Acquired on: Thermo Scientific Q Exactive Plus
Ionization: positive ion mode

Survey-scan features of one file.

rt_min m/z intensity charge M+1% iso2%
7.40 360.228 7.4e5 1 21 -
7.41 88.076 2.9e6 - - -
7.41 356.191 1.4e6 1 14 4
7.42 635.385 2.3e6 1 29 8
7.43 680.442 1.7e6 1 33 7
7.43 309.097 1.0e6 1 16 -
7.43 460.311 4.7e5 1 26 -
7.44 316.181 6.6e5 2 35 -
7.45 666.390 3.4e6 1 30 9
7.45 487.274 1.3e6 1 24 -
7.45 532.332 5.8e5 1 26 -
7.46 188.071 5.6e5 - - -
7.46 160.076 4.9e5 - - -
7.48 518.280 8.5e5 1 28 -
7.48 130.065 6.0e5 - - -
7.48 578.374 5.7e5 1 28 -
7.49 131.086 7.0e5 1 8 -
7.49 296.243 5.8e5 1 15 -
7.51 251.185 2.6e6 1 12 -
7.51 342.212 2.5e6 2 30 -
7.51 387.246 8.1e5 2 39 -
7.52 118.086 2.1e6 - - -
7.53 247.108 1.4e6 1 13 -
7.55 333.699 1.5e6 2 30 -
7.55 325.186 8.9e5 2 30 -
7.55 303.170 7.1e5 1 19 -
7.55 307.165 5.6e5 1 15 -
7.55 487.255 5.5e5 1 26 -
7.57 680.370 5.4e5 1 35 7
7.57 474.291 4.7e5 1 22 -
7.60 88.076 2.8e6 - - -
7.62 371.251 1.9e6 2 32 -
7.62 679.411 1.3e6 1 35 9
7.62 724.468 7.9e5 1 35 -
7.62 417.216 6.2e5 1 20 -
7.64 338.194 1.0e6 2 31 -
7.64 711.420 7.1e5 1 25 7
7.64 346.707 6.8e5 2 23 -
7.64 188.128 4.8e5 - - -
7.65 659.355 7.4e5 2 73 -
7.68 299.113 2.0e6 1 15 -
7.68 710.416 2.0e6 - - -
7.68 237.076 8.7e5 1 10 -
7.68 409.259 8.5e5 2 35 -
7.68 321.094 7.1e5 1 15 -
7.68 344.170 5.8e5 1 14 -
7.68 383.243 5.6e5 1 19 -
7.69 316.139 6.2e5 1 14 -
7.69 193.050 5.1e5 1 9 -
7.69 615.840 4.5e5 2 65 -
7.71 88.076 2.8e6 - - -
7.71 531.301 1.1e6 1 26 -
7.73 355.712 2.7e6 2 30 -
7.73 347.199 1.4e6 2 35 -
7.73 337.176 8.4e5 1 19 -
7.74 378.240 5.5e5 2 34 -
7.78 371.215 4.8e5 - - -
7.79 393.264 2.8e6 2 40 -
7.79 400.217 1.4e6 1 16 -
7.79 768.494 8.9e5 1 41 -
7.79 723.436 6.2e5 1 36 -
7.79 381.726 5.0e5 - - -
7.80 88.076 2.7e6 - - -
7.82 754.443 1.2e6 - - -
7.82 360.207 1.0e6 2 39 -
7.82 562.307 7.4e5 - - -
7.82 368.720 6.0e5 2 30 -
7.83 424.190 3.6e6 1 22 -
7.83 303.170 2.0e6 1 19 -
7.84 431.272 7.5e5 2 43 -
7.86 253.151 3.6e6 2 24 -
7.86 183.636 7.6e5 2 21 -
7.86 505.294 7.5e5 1 30 -
7.86 384.274 6.6e5 1 24 -
7.86 122.027 5.3e5 - - -
7.86 192.159 4.5e5 - - -
7.91 377.725 3.0e6 2 35 -
7.91 369.212 1.7e6 2 36 -
7.91 400.254 6.6e5 2 36 -
7.93 296.149 6.6e5 1 15 -
7.94 575.327 1.0e6 1 27 -
7.95 424.190 4.2e6 1 22 3
7.95 784.489 4.1e6 1 36 11
7.95 415.277 2.2e6 2 46 -
7.95 303.170 2.0e6 1 18 -
7.95 146.060 1.5e6 1 9 -
7.95 393.229 8.4e5 2 40 -
7.95 403.739 4.6e5 2 39 -
7.95 812.520 4.5e5 1 46 -
7.98 289.165 8.1e5 1 14 -
7.98 163.133 4.9e5 1 11 -
7.99 382.220 9.2e5 2 36 -
7.99 390.733 4.9e5 - - -
8.00 453.285 8.1e5 2 45 -
8.03 194.081 9.7e5 1 9 -
8.04 265.151 1.1e6 2 25 -
8.04 409.254 7.1e5 - - -
8.04 798.469 6.8e5 1 41 13
8.04 606.333 6.6e5 1 32 -
8.05 100.076 1.5e6 - - -
8.05 364.243 4.6e5 2 36 -
8.07 360.165 4.0e6 1 17 3
8.07 343.139 2.6e6 1 15 -
8.07 388.196 2.5e6 1 19 3
8.07 365.121 1.8e6 1 15 -
8.07 267.134 1.5e6 1 14 -
8.07 237.076 1.4e6 1 14 -
8.08 399.738 3.2e6 2 37 -
8.08 391.225 1.8e6 2 39 -
8.08 422.267 7.9e5 2 43 -
8.10 828.515 3.4e6 1 41 11
8.10 437.290 2.4e6 2 44 -
8.10 425.752 4.9e5 2 40 -
8.11 444.244 1.3e6 1 20 -
8.11 415.242 1.1e6 2 38 -
8.14 619.353 9.1e5 1 31 7
8.15 404.233 9.1e5 2 38 -
8.15 412.746 4.6e5 2 28 -
8.20 195.149 6.6e5 1 13 -
8.20 842.495 5.7e5 1 44 12
8.22 421.751 3.1e6 2 38 -
8.22 413.238 1.7e6 2 36 -
8.22 444.280 1.0e6 2 41 -
8.22 386.257 6.6e5 2 37 -
8.22 119.049 5.5e5 - - -
8.24 222.113 6.7e5 - - -
8.25 872.542 2.3e6 1 45 13
8.25 459.303 2.2e6 2 45 -
8.26 337.176 1.3e6 1 20 -
8.26 650.359 7.3e5 1 32 12
8.26 497.311 6.8e5 2 53 -
8.26 459.224 5.3e5 1 29 -
8.28 437.254 1.2e6 2 38 -
8.29 426.246 8.9e5 2 35 -
8.32 253.151 1.2e6 2 25 -
8.33 680.405 4.6e6 1 31 8
8.33 349.220 1.7e6 2 31 -
8.33 475.291 1.4e6 1 26 4
8.33 340.707 1.1e6 2 31 -
8.33 318.196 9.6e5 2 30 -
8.33 663.379 5.6e5 1 42 -
8.33 229.144 5.4e5 1 12 -
8.37 443.764 3.0e6 2 43 -
8.37 435.251 1.6e6 2 42 -
8.37 408.269 6.4e5 2 36 -
8.39 432.223 2.8e6 1 19 4
8.39 387.165 2.2e6 1 21 -
8.39 916.568 2.0e6 1 46 17
8.39 481.317 2.0e6 2 43 -
8.39 488.270 1.3e6 1 20 -
8.39 409.147 1.3e6 1 16 -
8.39 466.293 7.5e5 2 43 -
8.39 237.076 5.3e5 - - -
8.39 469.778 4.6e5 2 39 -
8.40 519.324 6.3e5 2 52 -
8.41 225.149 1.4e6 1 15 -
8.43 459.267 1.2e6 2 44 -
8.43 448.259 7.3e5 2 47 -
8.43 227.128 4.4e5 - - -
8.45 252.143 6.8e5 2 25 -
8.45 694.385 6.2e5 1 33 -
8.48 537.389 4.5e5 1 37 -
8.51 724.432 3.4e6 1 38 9
8.51 465.777 3.1e6 2 43 -
8.51 362.720 2.9e6 2 33 -
8.51 457.264 1.8e6 2 42 -
8.51 340.209 1.7e6 2 31 -
8.51 203.118 8.5e5 1 16 -
8.51 354.207 5.9e5 2 32 -
8.52 503.330 1.8e6 2 52 -
8.52 960.594 1.4e6 1 46 14
8.52 488.306 6.7e5 2 48 -
8.52 430.283 6.3e5 2 43 -
8.52 394.186 4.7e5 1 27 -
8.53 218.212 3.6e6 1 14 -
8.53 541.337 6.3e5 2 60 -
8.55 174.185 5.3e5 - - -
8.56 481.280 1.3e6 2 47 -
8.56 470.272 7.0e5 2 53 -
8.59 127.015 4.1e6 1 2 -
8.59 228.136 2.4e6 1 8 -
8.59 205.060 8.3e5 - - -
8.59 365.149 4.4e5 - - -
8.59 472.767 4.4e5 2 43 -
8.60 88.076 2.7e6 - - -
8.61 334.155 7.4e5 1 18 -
8.63 738.411 4.9e5 1 40 -
8.64 487.790 2.9e6 2 48 -
8.64 479.277 1.6e6 2 46 -
8.64 476.248 1.5e6 1 23 -
8.64 431.191 1.4e6 1 22 -
8.64 532.296 1.1e6 1 31 -
8.64 378.222 6.9e5 2 33 -
8.64 563.350 6.3e5 2 54 -
8.64 510.319 5.6e5 2 45 -
8.64 453.173 5.5e5 1 17 -
8.65 525.342 1.5e6 2 62 -
8.65 1004.620 1.2e6 1 55 17
8.65 452.295 7.0e5 2 46 -
8.67 384.733 3.5e6 2 35 -
8.67 768.458 2.0e6 1 35 11
8.67 362.222 1.4e6 2 36 -
8.67 376.220 8.2e5 2 39 -
8.67 679.297 4.4e5 1 34 -
8.69 503.293 1.2e6 2 46 -
8.69 492.285 6.7e5 2 48 -
8.73 532.333 4.7e5 2 48 -
8.75 468.249 1.8e6 1 30 -
8.75 585.363 5.3e5 2 52 -
8.76 509.803 2.9e6 2 46 -
8.76 501.290 1.5e6 2 50 -
8.76 547.356 9.4e5 2 63 -
8.76 1048.646 5.5e5 1 45 16
8.77 303.170 3.8e6 - - -
8.79 474.309 5.3e5 2 40 -
8.80 309.227 3.4e6 1 15 2
8.80 400.236 1.3e6 2 30 -
8.80 326.254 1.0e6 1 15 -
8.80 514.298 5.3e5 2 50 -
8.81 525.306 1.1e6 2 53 -
8.81 365.193 7.8e5 1 17 -
8.83 406.746 3.9e6 2 38 -
8.83 398.233 1.3e6 2 37 -
8.83 384.235 1.3e6 - - -
8.83 812.484 1.1e6 1 40 -
8.83 262.238 4.7e5 - - -
8.84 335.160 5.6e5 1 17 -
8.85 383.043 2.7e6 1 19 -
8.85 607.377 4.5e5 2 56 -
8.87 531.816 2.6e6 2 52 -
8.87 523.303 1.5e6 2 57 -
8.87 475.217 1.4e6 1 23 -
8.87 576.322 9.3e5 1 24 -
8.87 569.370 9.3e5 2 60 -
8.87 520.275 8.5e5 1 25 -
8.87 1092.673 5.9e5 1 53 -
8.89 324.238 7.0e5 1 16 -
8.89 496.322 5.2e5 2 43 -
8.91 536.311 5.2e5 2 52 -
8.92 281.102 1.0e6 1 16 -
8.94 303.170 4.1e6 1 18 2
8.94 383.007 1.2e6 1 18 -
8.94 506.223 5.0e5 1 30 -
8.95 267.123 3.1e6 1 15 -
8.95 422.249 1.4e6 2 36 -
8.95 249.112 6.3e5 1 14 -
8.95 413.736 5.4e5 2 37 -
8.96 428.759 4.3e6 2 42 -
8.96 420.246 1.5e6 2 42 -
8.96 547.320 1.0e6 2 59 -
8.96 856.510 9.4e5 1 41 13
8.96 406.248 8.0e5 - - -
8.98 553.830 2.2e6 2 58 -
8.98 545.316 1.2e6 2 55 -
8.98 379.571 8.6e5 3 59 -
8.98 390.922 7.9e5 3 57 -
8.98 591.383 7.5e5 2 60 -
8.98 373.896 6.4e5 3 59 -
8.98 1136.699 6.0e5 1 56 -
8.99 619.276 7.4e5 1 38 -
9.00 285.133 7.0e5 - - -
9.02 558.324 4.7e5 2 62 -
9.03 88.076 2.5e6 - - -
9.06 569.333 9.8e5 2 54 -
9.06 620.348 8.3e5 1 29 -
9.06 564.301 6.1e5 1 25 -
9.07 405.598 3.9e6 3 57 -
9.07 399.922 1.9e6 3 61 -
9.07 519.243 8.8e5 1 31 -
9.07 613.396 5.0e5 2 56 -
9.08 394.247 2.4e6 3 49 -
9.08 575.843 1.9e6 2 64 -
9.08 388.571 1.7e6 3 62 -
9.08 567.329 1.1e6 2 52 -
9.08 435.749 5.6e5 2 50 -
9.08 376.142 5.3e5 1 16 -
9.10 450.772 4.1e6 2 44 -
9.10 444.262 1.5e6 2 50 -
9.10 442.259 1.5e6 2 44 -
9.10 900.536 8.7e5 1 38 -
9.10 428.262 6.4e5 - - -
9.16 591.345 8.6e5 2 58 -
9.16 418.212 4.8e5 1 27 -
9.18 408.922 3.5e6 3 63 -
9.18 414.597 3.3e6 3 65 -
9.18 604.366 3.2e6 2 53 -
9.18 403.246 2.4e6 3 59 -
9.18 597.856 1.7e6 2 51 -
9.18 589.342 8.7e5 2 54 -
9.19 606.369 4.4e6 2 52 -
9.19 468.306 1.4e6 1 26 4
9.19 410.257 8.2e5 3 50 -
9.22 472.785 3.5e6 2 48 -
9.22 466.275 1.4e6 2 50 -
9.22 944.562 4.9e5 1 41 -
9.23 464.272 1.6e6 2 43 -
9.23 563.269 8.0e5 1 22 -
9.23 253.151 7.2e5 2 31 -
9.23 457.762 6.0e5 2 38 -
9.23 550.249 5.5e5 - - -
9.23 265.107 4.8e5 - - -
9.25 184.115 1.9e6 1 7 3
9.25 664.374 5.9e5 1 36 -
9.27 429.273 4.5e6 3 58 -
9.27 634.892 3.9e6 2 59 -
9.27 417.922 3.5e6 3 57 -
9.27 626.379 2.3e6 2 60 -
9.27 619.869 1.3e6 2 55 -
9.27 613.359 7.8e5 2 58 -
9.27 611.355 6.4e5 2 62 -
9.29 628.382 3.3e6 2 63 -
9.29 424.933 1.9e6 3 60 -
9.29 419.257 6.8e5 3 47 -
9.29 413.582 5.6e5 3 68 -
9.31 394.186 1.3e6 1 20 -
9.31 137.060 1.3e6 1 8 -
9.34 494.798 3.9e6 2 44 -
9.34 486.285 1.8e6 2 49 -
9.35 432.597 3.9e6 3 66 -
9.35 656.905 3.0e6 2 65 -
9.35 648.392 1.7e6 2 61 -
9.35 488.288 1.6e6 2 43 -
9.35 479.775 6.8e5 2 40 -
9.35 458.969 5.4e5 3 77 -
9.37 650.395 2.8e6 2 58 -
9.37 641.882 9.5e5 2 54 -
9.37 433.933 8.6e5 3 63 -
9.37 428.257 7.9e5 3 65 -
9.37 635.371 6.9e5 2 61 -
9.37 422.581 5.8e5 3 58 -
9.37 633.369 5.8e5 2 65 -
9.38 439.608 2.7e6 3 68 -
9.38 279.180 9.6e5 1 12 -
9.38 296.207 5.7e5 1 16 -
9.39 607.295 7.1e5 1 33 -
9.39 594.275 5.2e5 1 32 -
9.41 708.400 5.3e5 1 41 -
9.41 436.929 4.6e5 - - -
9.43 687.431 4.5e6 2 63 -
9.43 473.644 6.3e5 3 71 -
9.45 516.811 3.9e6 2 50 -
9.45 678.918 2.2e6 2 68 -
9.45 670.405 1.5e6 2 64 -
9.46 454.284 3.9e6 3 63 -
9.46 672.408 2.2e6 2 74 -
9.46 508.298 2.0e6 2 46 -
9.46 442.933 1.5e6 3 65 -
9.46 448.608 1.5e6 3 60 -
9.46 437.257 1.0e6 3 80 -
9.46 663.895 1.0e6 2 62 -
9.46 655.381 6.2e5 2 58 -
9.47 510.301 1.9e6 2 49 -
9.47 501.788 7.3e5 2 57 -
9.47 657.385 7.2e5 2 61 -
9.47 638.301 5.5e5 - - -
9.47 444.268 4.7e5 3 57 -
9.49 613.299 1.0e6 1 38 10
9.49 451.604 8.5e5 3 64 -
9.49 445.929 6.1e5 3 53 -
9.49 343.166 5.8e5 - - -
9.50 679.397 6.1e5 2 73 -
9.51 709.444 4.0e6 2 64 -
9.51 88.076 2.4e6 - - -
9.51 700.931 1.7e6 2 72 -
9.51 692.418 9.6e5 2 71 -
9.51 488.654 4.6e5 3 59 -
9.53 694.421 1.4e6 2 66 -
9.53 685.908 5.5e5 2 77 -
9.54 468.959 4.1e6 3 69 -
9.54 463.283 1.5e6 3 70 -
9.54 457.608 1.5e6 3 69 -
9.54 451.932 1.1e6 3 67 -
9.54 589.301 9.5e5 1 35 -
9.54 651.322 6.9e5 1 26 -
9.54 354.100 4.7e5 - - -
9.55 538.824 3.1e6 2 48 -
9.55 530.311 1.4e6 2 48 -
9.55 458.943 6.0e5 3 74 -
9.55 385.230 5.6e5 2 30 -
9.57 88.076 2.2e6 - - -
9.57 532.314 1.3e6 2 52 -
9.57 466.279 5.3e5 - - -
9.57 460.604 4.7e5 3 63 -
9.58 222.185 5.7e5 1 17 -
9.58 523.801 5.1e5 2 52 -
9.59 476.623 4.6e6 3 78 -
9.59 731.457 2.3e6 2 72 -
9.59 722.944 7.0e5 2 81 -
9.59 502.995 6.5e5 3 77 -
9.62 483.634 3.7e6 3 71 -
9.62 472.283 1.6e6 3 72 -
9.62 477.959 1.5e6 3 70 -
9.62 466.608 1.1e6 3 66 -
9.62 716.434 8.5e5 2 72 -
9.63 473.619 6.0e5 3 75 -
9.63 480.955 5.2e5 - - -
9.66 560.837 2.5e6 2 56 -
9.66 552.324 1.3e6 2 52 -
9.66 517.670 4.4e5 - - -
9.67 712.374 3.7e6 1 36 11
